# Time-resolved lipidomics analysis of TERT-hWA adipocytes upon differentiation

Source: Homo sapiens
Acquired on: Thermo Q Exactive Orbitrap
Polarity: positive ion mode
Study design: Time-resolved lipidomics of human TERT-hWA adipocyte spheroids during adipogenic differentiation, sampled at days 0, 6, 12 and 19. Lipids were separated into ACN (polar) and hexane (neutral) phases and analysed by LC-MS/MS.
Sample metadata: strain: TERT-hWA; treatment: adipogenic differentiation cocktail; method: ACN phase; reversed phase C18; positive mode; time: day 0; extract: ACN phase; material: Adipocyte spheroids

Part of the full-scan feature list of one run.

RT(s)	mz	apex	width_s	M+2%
1781	330.191	5.5e4	40	-
1783	352.306	1.4e5	1081	-
1783	538.164	7.8e4	799	-
1783	372.066	6.1e4	157	-
1783	304.212	6.1e4	103	-
1783	279.194	5.9e4	101	-
1786	301.901	1.2e5	868	-
1786	256.176	9.6e4	868	-
1786	306.243	6.6e4	380	-
1789	362.227	6.2e4	127	-
1789	628.194	6.0e4	21	-
1789	555.177	5.9e4	122	-
1789	364.175	4.7e4	29	-
1791	297.131	1.2e5	703	-
1791	330.264	7.0e4	215	-
1791	334.295	6.3e4	96	-
1791	327.382	6.1e4	148	-
1791	268.199	5.3e4	133	-
1791	360.202	5.0e4	21	-
1794	332.207	1.3e5	645	-
1794	305.245	8.3e4	173	-
1794	320.243	7.8e4	748	-
1797	276.145	7.1e4	387	-
1797	495.834	6.8e4	273	-
1797	672.526	6.5e4	472	-
1797	311.295	6.4e4	40	-
1797	478.927	4.9e4	21	-
1802	326.269	1.0e5	520	-
1802	285.243	7.4e4	849	-
1802	400.885	6.4e4	279	-
1804	468.815	6.6e4	186	-
1807	285.169	7.5e4	793	-
1807	405.264	6.3e4	21	-
1807	402.358	5.8e4	114	-
1807	257.211	5.4e4	42	-
1807	371.101	5.3e4	19	-
1810	367.173	1.1e5	838	-
1810	381.341	7.0e4	361	-
1810	261.131	7.0e4	56	-
1810	258.207	5.8e4	56	-
1810	322.295	5.0e4	34	-
1812	453.398	1.0e5	807	-
1812	344.207	5.6e4	32	-
1815	524.834	7.7e4	11	-
1815	513.372	7.2e4	1065	-
1815	493.894	5.7e4	178	-
1815	330.264	4.6e4	24	-
1815	290.277	4.3e4	16	-
1818	346.032	6.1e4	159	-
1820	332.897	6.6e4	40	-
1823	478.179	1.0e5	804	-
1823	338.232	9.7e4	544	-
1823	288.225	9.1e4	539	-
1823	585.477	7.2e4	61	-
1823	257.175	6.6e4	180	-
1823	468.872	6.4e4	61	-
1823	498.401	6.0e4	66	-
1823	476.419	5.0e4	24	-
1826	381.189	9.5e4	698	-
1826	297.169	9.0e4	764	-
1826	477.333	5.9e4	103	-
1828	409.372	9.4e4	727	-
1828	399.250	7.7e4	1009	-
1828	286.274	5.6e4	56	-
1828	439.872	5.6e4	45	-
1828	752.792	5.3e4	34	-
1831	384.208	1.5e5	1110	-
1831	389.346	8.5e4	838	-
1831	392.229	7.3e4	422	-
1831	748.855	5.6e4	32	-
1831	310.200	5.6e4	40	-
1831	307.304	5.3e4	16	-
1834	538.146	6.5e4	50	-
1834	276.262	5.8e4	21	-
1836	285.965	1.1e5	432	-
1839	562.520	7.5e4	53	-
1839	284.222	5.6e4	42	-
1842	313.162	1.6e5	841	-
1842	497.398	7.2e4	318	-
1842	353.230	6.0e4	42	-
1842	316.212	5.3e4	29	-
1844	267.269	7.5e4	387	-
1844	560.424	5.4e4	40	-
1847	442.302	1.1e5	1083	-
1847	464.293	7.8e4	565	-
1847	536.803	6.4e4	77	-
1847	264.910	5.3e4	24	-
1847	357.204	5.1e4	34	-
1850	541.451	7.7e4	610	-
1850	284.331	5.3e4	64	-
1852	322.296	6.0e4	50	-
1852	371.101	5.2e4	26	-
1852	330.191	4.7e4	34	-
1855	339.178	6.0e4	406	-
1855	311.295	4.9e4	56	-
1857	628.194	6.0e4	53	-
1857	344.035	5.8e4	32	-
1857	688.522	5.3e4	42	-
1860	300.254	5.5e4	21	-
1863	348.202	7.6e4	358	-
1865	395.356	1.3e5	849	-
1865	380.228	6.8e4	45	-
1865	601.472	6.2e4	228	-
1865	300.114	6.2e4	45	-
1865	291.157	6.2e4	16	-
1865	374.063	5.6e4	53	-
1868	284.993	1.3e5	581	-
1868	324.275	1.3e5	1003	-
1868	513.420	9.5e4	823	-
1868	377.327	7.7e4	557	-
1868	257.211	5.3e4	24	-
1871	283.152	1.5e5	655	-
1871	351.178	6.9e4	255	-
1871	305.172	4.9e4	16	-
1873	555.177	5.1e4	16	-
1873	323.182	4.5e4	21	-
1876	602.851	1.0e5	284	-
1876	455.314	7.5e4	308	-
1876	316.212	6.4e4	37	-
1876	334.295	5.3e4	21	-
1879	295.152	1.4e5	852	-
1879	295.116	1.2e5	682	-
1879	420.260	7.5e4	703	-
1879	321.240	7.4e4	817	-
1879	524.835	6.0e4	69	-
1879	477.333	5.3e4	11	-
1879	365.194	5.2e4	56	-
1881	253.142	1.3e5	823	-
1884	567.322	1.5e5	860	-
1884	306.943	1.3e5	385	-
1884	287.962	1.1e5	427	-
1884	271.227	7.3e4	69	-
1884	337.162	7.3e4	708	-
1884	330.264	6.0e4	56	-
1884	307.152	5.7e4	45	-
1887	644.495	1.1e5	900	-
1887	284.267	1.1e5	966	-
1887	616.816	9.3e4	252	-
1887	293.136	8.6e4	796	-
1887	300.181	7.6e4	639	-
1887	268.199	6.0e4	64	-
1887	538.800	5.8e4	37	-
1889	534.863	1.4e5	435	-
1889	261.243	1.2e5	618	-
1889	343.173	9.9e4	616	-
1889	283.973	5.5e4	32	-
1892	328.248	6.1e4	80	-
1892	964.785	5.6e4	27	-
1892	359.859	5.2e4	29	-
1895	300.202	1.5e5	1182	-
1895	293.173	1.3e5	812	-
1895	456.230	6.6e4	77	-
1895	441.211	6.4e4	162	-
1895	272.259	6.0e4	130	-
1895	478.927	5.9e4	130	-
1895	560.424	5.8e4	34	-
1895	688.522	4.9e4	19	-
1897	268.176	7.8e4	615	-
1897	360.238	5.9e4	16	-
1900	414.313	1.6e5	602	-
1900	684.804	8.9e4	170	-
1900	628.194	5.8e4	32	-
1900	264.910	5.6e4	35	-
1902	309.284	7.3e4	58	-
1905	339.142	1.3e5	682	-
1905	283.116	1.2e5	740	-
1905	555.466	6.1e4	77	-
1905	468.873	5.4e4	34	-
1908	286.907	1.2e5	287	-
1908	397.184	9.3e4	684	-
1908	305.245	7.6e4	98	-
1908	265.105	7.0e4	753	-
1908	416.374	6.4e4	111	-
1908	672.526	5.9e4	45	-
1908	346.032	5.8e4	69	-
1908	295.943	5.8e4	19	-
1908	646.460	5.2e4	40	-
1910	323.147	1.2e5	870	-
1910	308.940	1.2e5	424	-
1910	326.254	7.1e4	162	-
1910	269.075	7.0e4	176	-
1913	380.228	6.9e4	72	-
1913	286.165	6.0e4	48	-
1913	281.211	5.9e4	37	-
1913	555.177	5.9e4	37	-
1913	563.822	5.6e4	69	-
1916	332.999	1.1e5	557	-
1916	385.235	9.8e4	998	-
1916	462.147	8.7e4	93	-
1916	556.944	7.2e4	109	-
1916	752.791	6.9e4	64	-
1916	279.194	6.2e4	56	-
1918	252.997	1.6e5	637	-
1918	344.866	1.4e5	918	-
1918	469.330	1.3e5	1110	-
1918	628.500	1.1e5	767	-
1918	341.930	8.6e4	408	-
1918	288.217	7.7e4	135	-
1918	310.200	6.8e4	29	-
1918	538.146	6.8e4	61	-
